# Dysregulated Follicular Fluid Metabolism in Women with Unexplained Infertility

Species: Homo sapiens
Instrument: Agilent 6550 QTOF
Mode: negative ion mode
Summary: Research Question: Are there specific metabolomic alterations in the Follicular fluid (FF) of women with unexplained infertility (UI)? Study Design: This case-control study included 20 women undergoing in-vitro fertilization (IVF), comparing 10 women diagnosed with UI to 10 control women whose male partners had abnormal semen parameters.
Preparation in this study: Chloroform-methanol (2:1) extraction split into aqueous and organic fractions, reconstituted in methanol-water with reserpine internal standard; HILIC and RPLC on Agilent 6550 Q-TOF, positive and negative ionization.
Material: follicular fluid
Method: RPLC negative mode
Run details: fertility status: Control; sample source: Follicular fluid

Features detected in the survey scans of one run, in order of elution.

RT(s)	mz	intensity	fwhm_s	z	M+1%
10	179.8388	2.8e2	7	-	-
13	268.9090	4.4e2	12	-	-
15	220.8441	3.7e2	10	-	-
16	192.8820	4.3e2	9	-	-
19	184.8751	5.5e2	6	-	-
22	152.8811	4.4e2	26	-	-
22	204.9887	4.2e2	8	-	-
24	208.9300	5.7e2	14	-	-
24	232.9246	5.2e2	11	-	-
24	170.8376	5.0e2	24	-	-
24	110.9036	4.5e2	17	-	-
24	270.8625	3.4e2	9	-	-
24	217.8447	3.1e2	6	-	-
26	154.9582	5.4e2	11	-	-
27	262.7755	3.5e2	12	-	-
30	223.8339	4.6e2	10	-	-
30	177.8366	4.4e2	17	-	-
30	330.8726	3.7e2	7	-	-
32	122.8914	3.1e2	4	-	-
33	220.8436	5.0e2	18	-	-
34	172.8954	3.6e2	9	-	-
36	200.8013	1.3e3	50	-	-
36	136.8892	7.8e2	27	-	-
36	163.8333	7.5e2	6	-	-
36	228.8584	3.4e2	8	-	-
37	160.9113	3.5e2	8	-	-
38	330.9117	8.6e2	20	-	-
38	154.9509	4.5e2	13	-	-
38	165.8352	4.0e2	25	-	-
38	200.9184	3.7e2	31	-	-
38	117.9265	3.4e2	15	-	-
39	175.8349	5.3e2	20	-	-
39	168.8318	4.8e2	14	-	-
43	259.8125	8.8e2	18	-	-
43	346.8865	6.2e2	23	-	-
44	163.8373	9.7e2	9	-	-
44	162.0174	5.5e2	34	-	-
45	134.9162	6.0e2	12	-	-
45	140.9157	4.2e2	23	-	-
45	202.8011	3.9e2	13	-	-
45	159.8575	3.4e2	7	-	-
46	208.9309	6.3e2	25	-	-
46	168.9463	5.8e2	22	-	-
46	177.8377	5.3e2	25	-	-
46	157.8585	5.0e2	20	-	-
46	207.8311	4.5e2	14	-	-
46	205.8339	3.7e2	12	-	-
47	173.8383	6.7e2	25	-	-
48	161.8389	1.2e3	25	-	-
48	406.8972	1.0e3	28	-	-
48	210.8959	6.9e2	40	-	-
48	348.8848	4.3e2	12	-	-
49	141.8889	6.9e2	8	-	-
49	210.9266	3.2e2	9	-	-
50	112.9037	3.5e2	19	-	-
52	134.8900	2.0e3	42	-	-
52	159.8427	6.6e2	54	-	-
52	184.8737	6.4e2	25	-	-
52	175.8367	6.3e2	16	-	-
52	157.8613	5.7e2	18	-	-
52	205.8368	4.0e2	11	-	-
53	192.8841	6.4e2	33	-	-
54	330.9168	1.0e3	23	-	-
54	155.8583	9.3e2	17	-	-
55	170.9454	4.1e2	9	-	-
56	270.9057	6.1e2	26	-	-
56	258.8163	3.9e2	9	-	-
56	116.9940	3.7e2	9	-	-
57	203.7946	1.3e3	35	-	-
57	234.9287	6.0e2	20	-	-
57	223.8366	5.3e2	15	-	-
57	115.9175	4.3e2	13	-	-
59	178.8322	3.3e2	9	-	-
60	256.7642	9.1e2	6	-	-
65	576.5605	1.8e3	24	-	-
65	518.5996	8.5e2	24	-	-
68	146.0439	1.2e3	28	-	-
74	172.9871	2.3e3	18	-	-
83	410.7254	1.9e3	31	-	-
83	496.9291	1.8e3	19	-	-
83	354.7651	1.4e3	28	-	-
83	554.8886	1.3e3	16	-	-
83	683.1327	1.3e3	31	-	-
83	111.0042	1.3e3	31	-	-
83	284.7692	8.8e2	28	-	-
83	286.7689	6.3e2	31	-	-
87	350.7696	2.3e3	28	-	-
87	468.6840	2.1e3	31	-	-
87	216.9062	1.9e3	19	-	-
87	321.0578	1.6e3	22	-	-
87	202.1038	1.4e3	18	-	-
87	238.8497	1.1e3	19	-	-
87	161.8371	9.3e2	22	-	-
87	661.1549	8.9e2	22	-	-
87	255.0823	8.9e2	14	-	-
87	832.7591	6.1e2	14	-	-
87	678.8671	5.0e2	14	-	-
91	714.8418	1.8e3	26	-	-
91	360.9992	1.8e3	17	-	-
91	134.8650	1.6e3	51	-	-
